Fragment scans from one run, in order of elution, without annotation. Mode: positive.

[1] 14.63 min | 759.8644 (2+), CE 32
(598.8909, 100)
(439.9157, 40)
(599.8940, 30)
(757.8672, 25)
(596.8969, 15)
(405.8729, 12)
(453.9342, 11)
(435.9208, 11)
(920.8507, 10)
(612.8952, 10)
(597.9103, 10)
(397.9045, 9)
(584.9058, 9)
(440.9161, 8)
(600.8969, 8)
(291.8056, 7)
(437.9182, 6)
(423.8841, 6)
(307.8026, 6)
(538.8653, 6)
(377.8786, 5)
(756.8593, 4)
(406.8745, 4)
(303.8053, 4)
(556.8773, 4)
(297.8153, 4)
(309.8141, 4)
(279.8041, 4)
(743.8727, 4)
(594.8964, 4)
(380.7409, 4)
(436.9184, 4)
(308.8058, 4)
(331.8018, 4)
(921.8435, 4)
(512.8461, 4)

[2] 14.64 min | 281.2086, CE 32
(211.1114, 100)
(99.0628, 84)
(95.0859, 79)
(208.8866, 71)
(84.9605, 66)
(69.0706, 66)
(180.8885, 65)
(71.0859, 63)
(80.9477, 62)
(109.1014, 61)
(226.8906, 55)
(81.0698, 54)
(83.0855, 53)
(238.8974, 53)
(263.1776, 51)
(100.9503, 50)
(197.0964, 47)

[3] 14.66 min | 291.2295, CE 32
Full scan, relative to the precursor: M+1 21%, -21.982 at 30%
(291.2261, 100)
(218.8667, 43)
(249.1873, 23)
(220.8841, 16)
(219.8740, 14)
(176.0817, 14)
(208.8837, 11)
(262.8250, 11)
(202.8710, 9)
(84.9599, 9)
(263.8277, 8)
(276.9433, 8)
(273.1912, 8)
(259.1123, 8)
(55.0181, 5)
(90.9473, 5)
(51.9405, 5)

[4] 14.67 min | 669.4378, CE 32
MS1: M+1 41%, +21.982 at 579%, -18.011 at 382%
(615.4005, 100)
(299.2006, 97)
(633.4174, 72)
(281.1935, 65)
(597.3966, 65)
(280.0630, 56)
(74.0110, 55)
(62.8860, 54)

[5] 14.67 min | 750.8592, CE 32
(416.2804, 100)
(80.9476, 58)
(304.0372, 45)

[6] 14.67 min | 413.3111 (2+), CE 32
(301.1402, 100)
(404.3022, 35)
(91.0538, 28)
(189.0154, 27)
(171.0052, 24)
(184.0725, 13)
(264.2666, 11)
(404.8130, 11)
(405.2311, 11)
(162.9477, 10)
(78.5419, 8)
(103.3078, 8)

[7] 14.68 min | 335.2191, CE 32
(335.2221, 100)
(317.2117, 10)
(299.2018, 5)
(91.0549, 4)
(216.8730, 2)
(303.1405, 2)
(80.9479, 2)
(207.1025, 2)

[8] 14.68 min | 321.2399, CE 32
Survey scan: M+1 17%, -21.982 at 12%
(289.1781, 100)
(222.8856, 94)
(206.8882, 82)
(306.9441, 75)
(261.1476, 71)
(80.9480, 69)
(204.8738, 58)
(182.0815, 50)
(71.0862, 50)
(63.0790, 44)

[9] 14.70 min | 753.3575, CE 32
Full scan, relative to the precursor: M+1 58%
(734.4905, 100)
(416.2782, 100)
(439.9145, 88)
(598.8949, 66)
(735.4986, 60)
(302.7961, 46)
(440.9200, 43)
(272.1647, 42)
(278.0542, 39)
(323.8310, 38)

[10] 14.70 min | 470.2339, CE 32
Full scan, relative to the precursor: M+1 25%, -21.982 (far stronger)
(126.9822, 100)
(80.9483, 93)
(203.8828, 91)
(455.8965, 53)
(202.8718, 50)
(144.0098, 49)
(72.9532, 48)
(302.8124, 47)

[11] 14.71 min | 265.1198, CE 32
(227.9524, 100)
(206.8686, 80)
(220.9968, 79)
(146.9745, 75)
(208.8835, 63)
(96.9382, 54)
(202.9855, 54)
(224.8789, 49)
(232.9951, 49)
(72.9373, 45)
(84.9600, 39)
(251.0058, 39)
(57.0702, 38)
(114.9485, 34)
(236.9550, 33)
(209.1178, 31)
(234.9613, 30)
(220.9484, 29)
(203.8793, 28)
(201.8665, 26)
(80.9480, 25)
(83.9387, 25)
(160.9915, 24)
(177.2100, 24)
(128.9648, 24)
(69.0329, 22)
(177.1650, 22)

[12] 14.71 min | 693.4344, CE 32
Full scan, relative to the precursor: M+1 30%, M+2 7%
(693.4349, 100)
(675.4196, 14)
(77.0424, 3)
(77.0530, 2)
(80.9479, 1)
(302.8026, 1)
(522.9756, 1)
(350.0084, 1)

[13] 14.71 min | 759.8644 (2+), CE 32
(598.8913, 100)
(439.9166, 37)
(599.8923, 32)
(757.8703, 22)
(596.8990, 16)
(405.8752, 11)
(453.9301, 10)
(584.9028, 10)
(435.9190, 9)
(920.8408, 9)
(397.9074, 9)
(612.8936, 8)
(600.8939, 8)
(597.9028, 8)
(440.9152, 8)
(291.8049, 7)
(437.9179, 7)
(303.8037, 6)
(307.8022, 6)
(377.8798, 5)
(759.8661, 5)
(921.8314, 5)
(594.8896, 4)
(538.8676, 4)
(380.7393, 4)
(331.8026, 4)
(743.8760, 4)
(279.8061, 4)
(761.8540, 4)
(308.8073, 4)
(302.8066, 4)
(295.8032, 4)
(423.8864, 4)
(436.9201, 3)
(755.8611, 3)
(916.8267, 3)

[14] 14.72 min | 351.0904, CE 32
(351.0922, 100)
(322.9568, 62)
(304.9431, 46)
(202.8735, 41)
(218.8676, 39)
(220.8836, 37)
(274.9782, 11)
(258.8658, 10)
(230.8689, 10)
(319.2268, 9)
(201.8661, 8)
(200.8586, 7)
(272.9823, 6)
(216.8918, 6)
(336.9521, 6)
(84.9380, 6)
(286.9301, 6)
(291.2439, 5)
(80.9482, 5)
(139.0176, 4)
(62.0471, 4)

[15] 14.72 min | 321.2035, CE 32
(146.9819, 100)
(289.1767, 53)
(221.0571, 29)
(222.8848, 23)
(306.9397, 23)
(203.0457, 21)
(206.8898, 21)
(303.2270, 21)
(204.8719, 15)
(188.8796, 14)
(302.7716, 13)
(189.0449, 13)
(72.9375, 13)
(245.1529, 12)
(300.2286, 10)
(113.9655, 10)
(220.8777, 9)
(54.9434, 9)
(69.8885, 8)

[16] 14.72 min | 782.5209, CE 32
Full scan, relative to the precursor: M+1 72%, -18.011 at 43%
(782.5242, 100)
(764.5021, 33)
(448.3058, 21)
(86.0964, 12)
(430.2927, 10)
(718.5012, 8)
(86.9410, 7)
(402.2966, 7)
(746.4808, 6)
(318.2074, 5)
(431.2725, 5)
(287.3083, 5)
(78.0965, 4)

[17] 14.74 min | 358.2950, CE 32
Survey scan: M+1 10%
(312.2896, 100)
(358.2915, 79)
(130.0864, 49)
(84.0807, 40)
(144.1022, 28)
(126.0914, 19)
(102.0916, 18)
(269.2453, 9)
(312.3753, 4)
(190.1066, 4)
(312.2051, 3)
(329.9065, 3)
(57.0701, 3)

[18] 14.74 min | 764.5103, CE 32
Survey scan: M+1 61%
(430.2953, 100)
(764.5134, 12)
(303.2178, 6)
(746.4956, 5)
(247.1554, 4)
(299.2004, 4)
(384.2855, 4)
(189.1514, 4)
(201.1523, 4)
(260.1638, 3)
(258.2197, 3)
(215.1424, 3)
(315.2186, 3)
(492.3618, 2)
(281.1895, 2)
(232.1311, 2)
(132.0802, 2)
(430.4050, 2)
(246.1460, 2)
(159.0814, 2)
(190.1619, 2)
(258.1561, 2)
(146.0965, 1)
(133.0866, 1)
(167.9569, 1)
(524.3236, 1)
(450.8308, 1)
(518.9911, 1)
(191.0041, 1)
(190.2011, 1)
(536.3519, 1)

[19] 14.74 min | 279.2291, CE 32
(149.0235, 100)
(279.2296, 34)
(235.0102, 9)
(84.9597, 9)
(217.0011, 8)
(208.8850, 8)
(247.0131, 5)
(95.0857, 5)
(81.0700, 5)
(265.0269, 5)
(233.0705, 5)
(57.0702, 4)
(205.0011, 4)
(232.9222, 4)
(186.9906, 4)
(80.9481, 4)
(149.0512, 4)
(135.1167, 3)
(250.8552, 3)
(123.1171, 3)
(232.8380, 3)
(261.2235, 3)
(251.0722, 3)
(201.0455, 2)
(206.9378, 2)
(67.0538, 2)
(71.0853, 2)
(107.0856, 2)
(149.0032, 1)

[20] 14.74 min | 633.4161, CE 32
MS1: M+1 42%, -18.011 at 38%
(597.3907, 100)
(633.4199, 79)
(615.4103, 73)
(299.2003, 44)
(579.3802, 31)
(281.1880, 26)
(297.1856, 21)
(105.0702, 18)
(133.0651, 18)
(505.2805, 18)
(469.2775, 17)
(513.3481, 17)
(173.0961, 17)
(80.9480, 13)

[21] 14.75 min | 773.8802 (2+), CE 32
(598.8921, 100)
(439.9181, 55)
(757.8661, 42)
(599.8917, 31)
(916.8474, 29)
(596.8958, 21)
(584.9040, 21)
(612.8975, 17)
(758.8681, 17)
(405.8730, 16)
(453.9348, 15)
(917.8365, 15)
(437.9216, 13)
(743.8763, 11)
(771.8629, 11)
(435.9217, 11)
(755.8636, 10)
(594.8961, 10)
(440.9169, 9)
(915.8325, 9)
(753.8633, 9)
(1076.8104, 8)
(291.8091, 8)
(307.7962, 8)
(302.7937, 8)
(600.8920, 8)
(582.9012, 8)
(585.8943, 7)
(1075.8035, 7)
(756.8583, 7)
(930.8157, 7)
(597.8906, 7)
(276.9462, 7)
(374.7238, 6)
(436.9186, 6)
(423.8825, 6)

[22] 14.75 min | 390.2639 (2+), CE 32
(376.1870, 100)
(80.9478, 52)
(358.1768, 43)
(372.2447, 42)
(268.5848, 40)
(98.9554, 37)
(58.9648, 34)
(85.6649, 33)

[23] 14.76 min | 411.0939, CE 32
(411.0939, 100)
(396.0676, 1)
(80.9480, 1)

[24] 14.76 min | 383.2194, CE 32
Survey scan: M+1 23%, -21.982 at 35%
(383.2171, 100)
(69.0446, 10)
(80.9479, 7)
(351.1805, 4)
(270.9541, 3)
(269.2664, 3)

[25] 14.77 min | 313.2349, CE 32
(313.2349, 100)
(299.0616, 42)
(91.0544, 19)
(149.0235, 11)
(281.0511, 10)
(283.0301, 7)
(300.0621, 4)
(297.0433, 3)
(296.9535, 3)
(265.0185, 2)
(267.0013, 2)
(220.8847, 2)
(71.0853, 2)
(57.0700, 2)
(95.0854, 2)
(202.8731, 2)
(299.1396, 1)
(80.9476, 1)
(277.0932, 1)
(84.9594, 1)
(82.9445, 1)
(60.0807, 1)
(218.8660, 1)
(115.9728, 1)
(248.0874, 1)
(85.1007, 1)
(84.9377, 1)
(278.9412, 1)

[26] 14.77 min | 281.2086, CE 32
(165.0896, 100)
(180.8874, 87)
(208.8837, 82)
(95.0858, 82)
(84.9595, 73)
(266.9971, 68)
(265.0244, 67)
(57.0701, 65)
(99.0439, 59)
(220.9081, 57)
(81.0700, 52)
(238.8921, 52)
(226.8886, 52)
(109.1012, 52)
(147.1165, 47)
(102.9464, 46)
(80.9480, 42)
(218.9937, 40)

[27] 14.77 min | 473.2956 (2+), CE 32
(427.0593, 100)
(123.0446, 33)
(80.9469, 26)
(107.0491, 23)
(464.2924, 22)
(320.2131, 22)
(685.4703, 21)
(445.0816, 19)
(286.1911, 19)
(77.9396, 17)

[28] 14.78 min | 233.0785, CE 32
(201.0448, 100)
(173.0486, 78)
(155.0385, 25)
(84.9597, 23)
(219.0273, 22)
(191.0591, 15)
(205.0100, 11)
(100.9911, 10)
(189.0149, 9)
(99.0805, 9)
(183.0334, 7)
(219.0608, 6)
(56.9652, 5)
(175.0021, 5)
(172.9418, 4)
(171.0055, 4)
(187.0008, 4)
(127.0070, 4)
(173.0146, 4)
(187.0644, 3)
(154.9333, 3)
(205.0757, 3)
(115.0066, 3)
(156.9912, 3)
(106.9590, 3)
(145.0173, 3)
(186.9618, 2)
(218.9191, 2)
(124.9688, 2)
(201.0769, 2)
(207.0588, 2)
(204.9249, 2)
(136.9216, 2)
(102.9706, 2)
(143.0017, 2)
(72.9356, 1)

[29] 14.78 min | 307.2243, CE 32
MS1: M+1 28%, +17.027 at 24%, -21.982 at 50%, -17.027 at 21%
(222.8825, 100)
(220.8813, 91)
(278.8480, 72)
(202.8725, 71)
(80.9481, 69)
(204.8735, 66)
(218.8680, 61)
(221.8798, 40)
(260.8397, 38)
(67.9347, 38)
(219.8707, 37)
(84.9595, 35)
(116.0021, 28)
(203.8701, 27)

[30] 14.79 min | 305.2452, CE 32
(305.2431, 100)
(220.8841, 96)
(218.8680, 91)
(202.8735, 58)
(219.8740, 26)
(201.8660, 26)
(290.9650, 23)
(67.9350, 21)
(203.8803, 18)
(234.8988, 15)
(242.9066, 12)
(51.9404, 12)
(221.8844, 11)
(276.8528, 10)
(216.8889, 10)
(230.8684, 9)
(217.8585, 8)
(276.9452, 8)
(102.9482, 7)
(84.9378, 6)
(236.8782, 6)
(258.8445, 6)
(244.8810, 5)
(272.9537, 5)
(232.8791, 5)
(291.9563, 4)
(220.9331, 4)
(144.9591, 4)
(167.0173, 4)
(162.0844, 4)
(222.9748, 3)

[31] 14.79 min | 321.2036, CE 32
(289.1764, 100)
(222.8836, 94)
(306.9439, 81)
(80.9481, 80)
(188.8770, 63)
(204.8730, 55)
(277.0960, 55)
(67.9269, 35)

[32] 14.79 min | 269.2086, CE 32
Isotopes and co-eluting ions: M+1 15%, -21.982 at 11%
(269.2086, 100)
(210.9354, 1)
(109.0999, 1)
(80.9477, 1)
(255.9684, 1)
(84.9591, 1)
(175.0447, 1)
(108.9587, 1)

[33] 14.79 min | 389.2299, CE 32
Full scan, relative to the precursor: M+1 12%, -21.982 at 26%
(389.2355, 100)
(225.0422, 8)
(80.9478, 6)
(223.0636, 5)
(167.0559, 5)
(302.7890, 4)
(357.1986, 3)
(142.0737, 3)
(52.0538, 3)

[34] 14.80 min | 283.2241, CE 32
(95.0859, 100)
(84.9599, 95)
(57.0704, 95)
(81.0701, 73)
(69.0700, 63)
(109.1010, 60)
(135.1168, 55)
(149.1334, 44)
(55.0547, 42)
(269.8956, 39)
(97.1014, 38)
(71.0857, 38)
(251.1837, 38)
(83.0858, 37)
(107.0863, 35)
(255.8844, 35)
(247.2461, 32)
(148.8640, 31)
(268.9839, 30)
(73.0626, 28)
(85.1021, 27)
(80.9480, 27)
(197.8726, 25)

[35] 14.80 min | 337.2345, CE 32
(337.2365, 100)
(218.8671, 67)
(220.8834, 40)
(202.8744, 36)
(308.9796, 31)
(290.9597, 22)
(219.8732, 15)
(258.8639, 14)
(208.8847, 14)
(308.9012, 14)
(190.8743, 13)
(242.9065, 12)
(322.9266, 12)
(201.8662, 11)
(203.8792, 8)
(67.9350, 8)
(234.8974, 7)
(272.9520, 7)
(191.0031, 6)
(304.9426, 6)
(184.8626, 6)
(80.9463, 5)
(100.9536, 5)

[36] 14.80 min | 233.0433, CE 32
(201.0448, 100)
(173.0487, 76)
(155.0383, 30)
(84.9598, 23)
(219.0277, 20)
(191.0594, 14)
(205.0105, 11)
(100.9909, 10)
(99.0805, 9)
(189.0174, 8)
(219.0613, 7)
(183.0331, 7)
(56.9653, 6)
(187.0031, 5)
(171.0067, 4)
(175.0007, 4)
(127.0067, 4)
(173.0145, 3)
(145.0179, 3)
(156.9929, 3)
(187.0654, 3)
(115.0060, 3)
(102.9711, 3)
(186.9610, 2)
(201.0756, 2)
(205.0779, 2)
(136.9213, 2)
(106.9609, 2)
(172.9435, 2)
(81.8669, 2)
(163.1476, 2)
(124.9708, 2)
(81.0701, 2)
(139.8887, 1)
(157.0214, 1)

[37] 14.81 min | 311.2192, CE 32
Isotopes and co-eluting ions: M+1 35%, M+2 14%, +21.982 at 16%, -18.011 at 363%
(311.2172, 100)
(57.0700, 4)
(225.0429, 4)
(80.9477, 3)
(181.0842, 2)
(208.8844, 2)
(95.0853, 2)
(71.0854, 2)
(84.9602, 2)
(218.8671, 2)
(284.8775, 2)
(73.0465, 2)
(107.0509, 2)
(296.9178, 2)
(220.8816, 2)
(109.1023, 2)
(91.0570, 1)
(82.9438, 1)
(279.1909, 1)

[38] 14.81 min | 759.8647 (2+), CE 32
(598.8911, 100)
(439.9156, 35)
(599.8915, 31)
(757.8681, 23)
(596.8979, 17)
(453.9272, 12)
(405.8749, 11)
(435.9228, 11)
(920.8327, 9)
(597.9042, 8)
(397.9048, 8)
(584.9061, 7)
(600.9005, 7)
(440.9190, 7)
(437.9235, 7)
(612.8871, 6)
(538.8702, 6)
(291.8071, 6)
(759.8597, 6)
(307.8008, 5)
(276.9473, 5)
(279.8070, 4)
(303.8062, 4)
(377.8794, 4)
(755.8541, 4)
(331.8035, 4)
(309.8156, 4)
(317.8232, 4)
(423.8904, 4)
(380.7362, 4)
(294.9552, 4)
(556.8747, 4)
(308.8051, 4)
(613.8994, 3)
(292.8115, 3)
(297.8180, 3)

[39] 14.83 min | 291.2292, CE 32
(291.2265, 100)
(218.8670, 44)
(249.1865, 24)
(220.8834, 18)
(263.8299, 13)
(202.8737, 12)
(219.8735, 12)
(259.1140, 11)
(176.0812, 10)
(208.8836, 10)
(201.8668, 8)
(190.8735, 8)
(67.9350, 7)
(51.9404, 7)
(72.9376, 7)
(236.8796, 7)
(276.9444, 7)
(118.9445, 6)
(55.9353, 5)

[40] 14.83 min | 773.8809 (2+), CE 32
(598.8914, 100)
(439.9157, 44)
(757.8612, 37)
(916.8419, 35)
(599.8937, 27)
(584.9174, 23)
(596.8917, 22)
(612.8931, 19)
(405.8759, 16)
(758.8598, 16)
(435.9173, 14)
(453.9254, 12)
(594.8932, 12)
(917.8346, 11)
(437.9179, 11)
(743.8819, 11)
(771.8572, 10)
(755.8804, 10)
(585.9051, 10)
(597.9067, 9)
(626.8881, 9)
(440.9175, 9)
(1075.7836, 9)
(613.8925, 9)
(309.8155, 8)
(331.7965, 7)
(918.8204, 7)
(302.7979, 7)
(600.8904, 7)
(914.8586, 7)
(374.7267, 6)
(564.8596, 6)
(290.7994, 6)
(756.8689, 6)
(552.8747, 6)
(915.8344, 6)

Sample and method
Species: Homo sapiens
Instrument: Thermo Q Exactive HF-X Orbitrap
Material: seminal plasma
Clinical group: low semen quality
Birth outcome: Live birth
Sample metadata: seminal quality: LSQ; chromatography: Reversed phase; Acquity UPLC HSS T3 C18 (100 x 2.1mm, 1.8um)
Project: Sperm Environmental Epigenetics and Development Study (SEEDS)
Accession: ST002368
